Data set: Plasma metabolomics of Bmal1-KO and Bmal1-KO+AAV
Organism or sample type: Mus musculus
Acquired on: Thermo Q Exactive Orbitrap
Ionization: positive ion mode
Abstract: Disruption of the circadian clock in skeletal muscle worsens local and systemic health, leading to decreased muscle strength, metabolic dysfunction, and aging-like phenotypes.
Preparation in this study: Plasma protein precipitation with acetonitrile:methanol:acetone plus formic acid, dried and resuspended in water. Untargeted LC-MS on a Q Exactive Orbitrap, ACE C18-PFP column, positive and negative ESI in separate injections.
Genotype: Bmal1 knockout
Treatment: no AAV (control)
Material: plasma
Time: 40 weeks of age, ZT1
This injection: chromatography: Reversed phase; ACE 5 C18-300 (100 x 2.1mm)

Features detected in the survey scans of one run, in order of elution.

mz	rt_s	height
102.509	4	6.2e5
99.969	4	4.8e5
147.476	4	4.7e5
91.006	4	4.7e5
506.358	4	1.9e5
199.001	4	1.6e5
405.748	4	9.3e5
161.969	4	9.2e5
223.988	4	9.1e5
197.000	4	9.0e5
157.973	4	9.0e5
228.195	4	9.0e5
433.769	4	8.5e5
77.001	4	7.9e5
479.712	4	7.8e5
101.012	4	7.8e5
147.976	4	7.6e5
91.009	4	7.3e5
444.762	4	7.2e5
417.748	4	7.2e5
326.919	4	6.9e5
132.531	4	6.8e5
79.997	4	6.2e5
78.501	4	5.5e5
137.987	4	5.3e5
504.342	4	5.0e5
118.028	4	4.9e5
163.965	4	4.8e5
136.468	4	4.8e5
361.166	4	4.7e5
119.025	4	4.7e5
430.747	4	4.3e5
431.253	4	4.0e5
113.518	4	4.0e5
119.523	4	3.8e5
96.972	4	3.7e5
250.177	4	3.7e5
106.520	4	3.5e5
185.982	4	3.4e5
160.964	4	2.4e5
201.990	4	2.1e5
502.328	4	2.0e5
247.166	4	1.4e5
331.913	4	1.3e5
226.011	4	7.2e5
786.596	4	5.6e5
205.017	4	5.3e5
226.179	4	5.3e5
808.582	4	5.1e5
101.071	4	4.7e5
408.746	4	4.0e5
810.597	4	3.7e5
244.190	4	3.4e5
120.015	4	3.1e5
812.610	4	1.9e5
125.071	4	1.7e5
119.516	4	1.5e5
88.076	4	4.3e5
167.012	4	3.8e5
130.522	4	3.7e5
74.061	4	3.2e5
102.092	4	2.9e5
123.091	4	1.9e5
97.076	4	1.8e5
143.039	4	8.7e5
156.975	4	1.9e5
95.044	4	1.1e5
147.970	4	3.8e5
195.993	4	3.1e5
282.909	4	2.8e5
208.943	4	2.3e5
108.023	4	2.0e5
241.883	4	2.0e5
276.896	4	1.6e5
170.469	4	1.2e5
167.998	4	1.2e5
128.971	5	4.9e5
169.997	5	4.7e5
169.977	5	4.0e5
165.983	5	3.0e5
149.956	5	2.5e5
178.990	5	1.8e5
249.969	5	1.5e5
197.992	5	1.4e5
125.964	5	1.3e5
128.951	5	9.1e5
156.966	5	5.2e5
176.971	5	8.6e5
226.954	5	1.2e5
236.938	5	1.2e5
126.972	5	1.1e5
145.049	6	1.7e5
186.956	6	5.1e5
144.065	6	1.3e5
82.538	7	7.3e5
83.536	7	1.1e5
127.075	9	2.8e5
135.101	9	1.6e5
101.060	9	7.4e5
120.024	9	5.6e5
